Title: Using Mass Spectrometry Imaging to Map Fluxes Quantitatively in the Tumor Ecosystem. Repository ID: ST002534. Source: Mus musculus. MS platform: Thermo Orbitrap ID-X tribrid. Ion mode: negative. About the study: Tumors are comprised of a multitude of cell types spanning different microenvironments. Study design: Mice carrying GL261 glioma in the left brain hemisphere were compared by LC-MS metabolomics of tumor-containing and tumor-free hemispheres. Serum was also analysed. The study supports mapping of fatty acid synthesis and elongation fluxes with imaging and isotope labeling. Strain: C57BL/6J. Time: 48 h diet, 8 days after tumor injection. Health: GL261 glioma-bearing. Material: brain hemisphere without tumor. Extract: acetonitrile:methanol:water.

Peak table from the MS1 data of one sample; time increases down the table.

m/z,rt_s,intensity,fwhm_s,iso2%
129.056,477,1.9e3,37,-
137.040,477,1.9e3,8,-
184.968,477,1.9e3,21,-
434.986,477,1.8e3,14,-
93.035,477,1.7e3,35,-
603.965,477,1.7e3,8,-
263.042,477,1.7e3,14,-
319.052,477,1.6e3,8,-
114.056,477,1.6e3,33,-
340.971,477,1.6e3,15,-
182.931,477,1.5e3,25,-
94.001,477,1.5e3,31,-
281.051,477,1.4e3,19,-
129.092,477,1.3e3,75,-
112.986,479,1.8e4,52,-
184.985,479,8.2e3,8,-
209.030,479,6.3e3,27,-
237.125,479,5.7e3,48,-
194.940,479,5.5e3,14,-
173.957,479,5.2e3,23,-
261.073,479,3.1e3,10,-
80.965,479,3.0e3,43,-
125.900,479,2.9e3,29,-
276.932,479,2.6e3,23,-
243.062,479,2.6e3,8,-
625.947,479,2.4e3,8,-
96.985,479,2.2e3,17,-
142.051,479,2.1e3,21,-
97.041,479,2.0e3,29,-
336.898,479,2.0e3,25,-
341.109,479,1.9e3,10,-
202.079,479,1.8e3,41,-
310.902,479,1.8e3,16,-
543.936,479,1.5e3,8,-
244.906,479,1.4e3,19,-
109.041,479,1.3e3,65,-
283.264,481,1.9e4,50,-
166.054,481,1.8e4,31,-
527.971,481,1.1e4,10,-
270.812,481,6.5e3,48,-
527.958,481,6.5e3,10,-
426.022,481,5.8e3,12,-
178.051,481,5.1e3,50,-
122.967,481,3.9e3,27,-
549.953,481,3.5e3,10,-
252.491,481,3.5e3,10,-
162.960,481,3.3e3,19,-
228.932,481,3.2e3,17,-
198.954,481,2.6e3,14,-
160.949,481,2.4e3,48,-
204.913,481,2.2e3,25,-
111.020,481,2.2e3,29,-
349.054,481,2.1e3,12,-
227.202,481,2.1e3,21,-
218.911,481,1.9e3,8,-
258.904,481,1.8e3,33,-
157.087,481,1.5e3,41,-
764.051,481,1.5e3,8,-
203.104,481,1.5e3,8,-
255.229,481,1.4e3,13,-
189.077,481,1.3e3,43,-
101.024,483,1.6e4,71,-
128.035,483,1.6e4,43,-
742.068,483,8.9e3,10,-
166.957,483,7.6e3,17,-
144.975,483,7.1e3,47,-
256.237,483,5.0e3,50,-
281.249,483,4.1e3,48,-
77.970,483,3.8e3,8,-
262.963,483,3.8e3,12,-
138.970,483,3.6e3,39,-
247.057,483,3.6e3,10,-
91.040,483,3.5e3,52,-
165.040,483,2.4e3,43,-
113.036,483,2.3e3,27,-
304.079,483,2.2e3,10,-
171.139,483,1.9e3,62,-
155.002,483,1.8e3,37,-
229.047,483,1.8e3,8,-
309.506,483,1.7e3,8,-
221.155,483,1.7e3,41,-
143.071,483,1.4e3,89,-
298.913,483,1.4e3,21,-
235.046,483,1.2e3,10,-
88.987,485,1.1e4,10,-
236.023,485,9.7e3,10,-
189.004,485,7.0e3,12,-
90.971,485,4.6e3,21,-
118.942,485,3.7e3,6,-
241.217,485,1.6e3,29,-
95.025,485,1.6e3,71,-
127.015,485,1.5e3,52,-
149.047,485,1.5e3,15,-
172.970,485,1.2e3,15,-
401.061,487,8.0e3,12,-
129.019,487,7.9e3,12,-
105.936,487,6.7e3,12,-
75.962,487,5.8e3,13,-
79.957,487,5.5e3,10,-
347.047,487,5.0e3,8,-
93.000,487,3.6e3,48,-
285.066,487,3.1e3,10,-
563.112,487,3.1e3,10,-
96.009,487,3.0e3,31,-
143.916,487,2.7e3,10,-
423.043,487,1.9e3,8,-
118.927,487,1.8e3,39,-
369.029,487,1.4e3,8,-
151.038,489,2.6e4,8,-
325.065,489,1.9e4,10,-
99.926,489,1.2e4,12,-
118.942,489,5.3e3,8,-
206.968,489,4.2e3,10,-
288.950,489,3.8e3,12,-
403.008,489,3.4e3,10,-
607.174,489,3.2e3,8,-
200.965,489,3.1e3,8,-
210.972,489,2.7e3,12,-
263.953,489,2.0e3,13,-
173.965,489,1.9e3,10,-
110.970,489,1.8e3,10,-
611.143,490,2.2e4,13,13
295.067,490,1.6e4,10,-
189.004,490,1.2e4,10,-
489.077,490,7.3e3,12,-
205.035,490,5.9e3,10,-
226.942,490,5.7e3,12,-
102.056,490,5.6e3,12,-
171.910,490,4.1e3,8,-
633.125,490,4.0e3,8,-
130.087,490,3.5e3,10,-
77.970,490,3.4e3,10,-
148.040,490,2.8e3,23,-
249.062,490,2.5e3,10,-
116.959,490,2.5e3,35,-
111.009,490,2.2e3,15,-
340.930,490,1.8e3,12,-
501.030,490,1.8e3,10,-
219.051,490,1.7e3,8,-
112.040,490,1.6e3,31,-
264.951,490,1.5e3,10,-
402.011,490,1.4e3,10,-
129.056,490,1.4e3,10,-
95.952,490,1.3e3,12,-
277.057,490,1.3e3,8,-
611.146,492,2.5e4,10,12
274.981,492,7.9e3,6,-
479.048,492,7.7e3,8,-
305.069,492,6.2e3,10,-
588.076,492,4.4e3,10,-
265.057,492,3.5e3,12,-
256.906,492,3.2e3,10,-
667.067,492,3.0e3,12,-
186.965,492,2.7e3,10,-
380.016,492,2.7e3,6,-
125.900,492,2.4e3,10,-
274.916,492,2.2e3,10,-
234.919,492,2.0e3,13,-
340.940,492,2.0e3,15,-
212.912,492,1.8e3,10,-
251.041,492,1.7e3,23,-
669.060,492,1.7e3,12,-
352.893,492,1.6e3,25,-
140.966,492,1.4e3,10,-
282.953,494,1.8e4,8,-
372.903,494,1.4e4,12,-
98.956,494,9.7e3,8,-
360.949,494,8.4e3,12,-
252.934,494,6.9e3,8,-
194.937,494,4.9e3,8,-
138.935,494,4.5e3,8,-
270.926,494,4.0e3,10,-
174.938,494,3.9e3,10,-
312.901,494,3.7e3,8,-
272.934,494,3.4e3,8,-
330.911,494,2.8e3,12,-
314.881,494,2.7e3,13,-
394.885,494,2.7e3,6,-
294.906,494,2.4e3,13,-
154.966,494,2.4e3,17,-
252.915,494,1.9e3,6,-
79.957,496,1.8e4,15,-
158.950,496,6.8e3,6,-
374.867,496,3.3e3,8,-
98.964,498,3.0e3,10,-
174.950,498,2.7e3,23,-
87.004,498,1.8e3,8,-
461.869,498,1.7e3,15,-
94.990,500,2.6e4,10,-
274.920,500,4.4e3,11,-
94.989,500,4.0e3,8,-
448.891,500,3.8e3,11,-
448.887,500,3.6e3,11,-
106.965,500,3.0e3,10,-
724.823,500,2.7e3,27,-
97.960,500,2.5e3,6,-
125.900,500,2.4e3,15,-
265.021,500,2.4e3,11,-
74.025,500,2.2e3,17,-
526.865,500,2.0e3,11,-
274.929,500,1.9e3,10,-
743.852,500,1.3e3,37,-
214.937,502,2.2e4,31,11
264.943,502,1.7e4,10,-
350.911,502,1.0e4,8,-
86.974,502,8.8e3,11,-
550.832,502,8.0e3,19,-
548.864,502,7.8e3,35,-
166.054,502,6.2e3,19,-
88.040,502,6.2e3,15,-
702.853,502,5.8e3,31,-
374.867,502,4.2e3,11,-
350.907,502,3.7e3,10,-
75.009,502,3.0e3,8,-
637.825,502,2.1e3,44,-
527.886,502,1.6e3,35,-
561.823,502,1.5e3,37,-
174.899,502,1.3e3,17,-
760.893,502,1.3e3,31,-
342.939,504,2.2e4,8,-
166.975,504,1.6e4,6,-
138.936,504,1.4e4,23,-
372.903,504,9.9e3,17,-
726.798,504,7.1e3,44,-
83.025,504,4.7e3,8,-
626.842,504,4.6e3,13,-
200.953,504,3.0e3,11,-
374.879,504,2.8e3,11,-
538.861,504,2.4e3,17,-
203.020,504,1.9e3,10,-
158.925,504,1.8e3,11,-
714.826,504,1.6e3,10,-
625.852,504,1.4e3,35,-
643.897,504,1.3e3,23,-
87.730,504,1.3e3,91,-
90.971,506,4.8e3,27,-
100.986,506,4.4e3,29,-
372.890,506,4.0e3,19,-
93.019,506,3.6e3,19,-
549.846,506,3.1e3,31,-
121.041,506,2.8e3,8,-
637.834,506,2.4e3,17,-
91.040,506,2.2e3,27,-
174.966,506,1.6e3,29,-
725.806,506,1.4e3,12,-
194.906,508,7.8e3,6,-
106.965,508,4.0e3,8,-
130.087,508,2.4e3,27,-
87.009,510,8.0e3,15,-
550.833,510,8.0e3,31,-
96.977,510,5.4e3,10,-
726.788,510,5.0e3,31,-
75.009,510,2.7e3,8,-
92.025,510,2.6e3,19,-
158.925,510,2.0e3,10,-
655.868,510,1.7e3,17,-
191.012,510,1.3e3,12,-
442.019,512,1.9e4,10,-
617.984,512,4.0e3,12,-
702.842,512,3.7e3,25,-
118.918,512,2.5e3,31,-
617.976,512,2.4e3,8,-
564.835,512,1.7e3,33,-
111.008,514,4.9e3,12,-
366.985,514,3.4e3,14,-
604.073,515,4.7e3,10,-
99.926,515,3.3e3,15,-
147.030,515,2.7e3,17,-
106.965,515,2.6e3,6,-
178.051,515,2.5e3,29,-
403.833,515,2.0e3,12,-
461.863,515,1.7e3,25,-
114.056,515,1.3e3,56,-
158.950,517,7.5e3,14,-
549.851,517,4.6e3,44,-
75.009,517,2.9e3,14,-
366.983,517,2.7e3,23,-
87.003,517,2.1e3,21,-
116.927,519,5.9e3,14,-
117.929,519,3.3e3,14,-
175.025,519,3.1e3,10,-
107.934,519,2.1e3,29,-
748.781,519,2.0e3,35,-
233.030,519,1.4e3,17,-
526.865,519,1.3e3,21,-
92.022,521,5.5e3,25,-
75.962,521,3.8e3,8,-
90.028,521,2.6e3,12,-
570.843,521,2.0e3,12,-
116.983,521,2.0e3,16,-
746.817,521,1.6e3,12,-
93.001,523,2.6e4,21,-
177.002,523,3.6e3,10,-
144.975,523,2.4e3,17,-
572.806,523,2.3e3,19,-
121.029,523,2.3e3,27,-
129.056,523,1.4e3,33,-
91.021,525,2.2e4,16,-
205.035,525,1.4e4,10,-
99.926,525,7.3e3,10,-
235.046,525,2.2e3,16,-
98.025,527,3.6e3,16,-
158.893,527,1.3e3,12,-
117.019,529,1.1e4,12,-
175.960,529,8.5e3,16,-
161.009,529,8.4e3,8,-
514.955,529,4.6e3,12,-
107.934,529,2.2e3,8,-
131.035,529,1.8e3,29,-
178.007,529,1.5e3,10,-
564.843,529,1.3e3,21,-
338.989,531,2.2e4,12,-
158.950,531,7.4e3,29,-
105.936,531,5.7e3,39,-
83.025,531,5.5e3,16,-
75.962,531,4.1e3,10,-
90.971,531,3.6e3,8,-
99.020,531,3.1e3,21,-
168.991,531,2.8e3,8,-
117.929,531,2.6e3,21,-
90.028,531,2.6e3,21,-
525.022,531,2.5e3,12,-
80.965,531,2.4e3,31,-
189.004,531,2.1e3,15,-
116.072,531,2.0e3,10,-
124.040,531,1.9e3,36,-
118.918,531,1.8e3,10,-
179.056,531,1.8e3,27,-
251.041,533,8.5e3,12,-
100.986,533,4.8e3,17,-
93.019,533,4.7e3,25,-
78.957,533,3.2e3,33,-
121.029,533,3.0e3,19,-
144.975,533,2.8e3,10,-
160.893,533,2.7e3,19,-
156.895,533,2.5e3,17,-
87.003,533,2.3e3,14,-
115.040,533,1.9e3,54,-
164.895,533,1.9e3,14,-
482.847,533,1.9e3,14,-
450.876,533,1.6e3,54,-
452.841,533,1.5e3,31,-
207.051,535,5.0e3,10,-
173.495,535,4.9e3,14,-
196.935,535,4.3e3,12,-
162.893,535,3.8e3,17,-
159.894,535,2.8e3,21,-
93.009,535,2.4e3,29,-
161.894,535,2.2e3,14,-
125.900,535,2.0e3,15,-
625.860,535,1.6e3,15,-
84.009,535,1.6e3,25,-
107.934,537,2.5e3,8,-
183.996,537,1.6e3,10,-
175.960,539,8.7e3,8,-
138.935,539,6.5e3,8,-
92.022,539,5.9e3,21,-
99.926,539,4.9e3,19,-
90.971,539,4.1e3,8,-
144.975,539,2.8e3,10,-
154.947,539,2.4e3,27,-
158.925,539,1.5e3,42,-
94.990,541,1.5e4,54,-
369.000,541,1.0e4,12,-
638.033,541,8.6e3,12,-
166.054,541,7.1e3,29,-
123.902,541,6.1e3,19,-
157.949,541,6.1e3,10,-
100.986,541,5.6e3,15,-
140.983,541,5.0e3,12,-
98.025,541,4.3e3,21,-
75.962,541,4.2e3,8,-
178.051,541,3.6e3,25,-
80.965,541,3.0e3,38,-
91.040,541,2.7e3,27,-
608.880,541,1.9e3,19,-
116.072,541,1.9e3,12,-
544.964,541,1.7e3,10,-
610.798,541,1.5e3,64,-
208.535,541,1.4e3,10,-
264.952,543,2.5e4,10,-
194.906,543,1.0e4,12,-
237.025,543,1.0e4,11,-
96.970,543,8.6e3,10,-
440.915,543,5.0e3,10,-
88.988,543,4.9e3,19,-
272.934,543,3.4e3,126,-
166.975,543,3.4e3,10,-
148.040,543,3.3e3,39,-
99.020,543,3.1e3,13,-
570.850,543,2.8e3,50,-
118.918,543,2.1e3,13,-
142.051,543,1.9e3,40,-
496.942,543,1.8e3,6,-
267.036,543,1.7e3,15,-
538.854,543,1.4e3,21,-
196.915,543,1.3e3,13,-
579.025,545,1.2e4,13,-
175.960,545,1.0e4,13,-
138.935,545,7.6e3,13,-
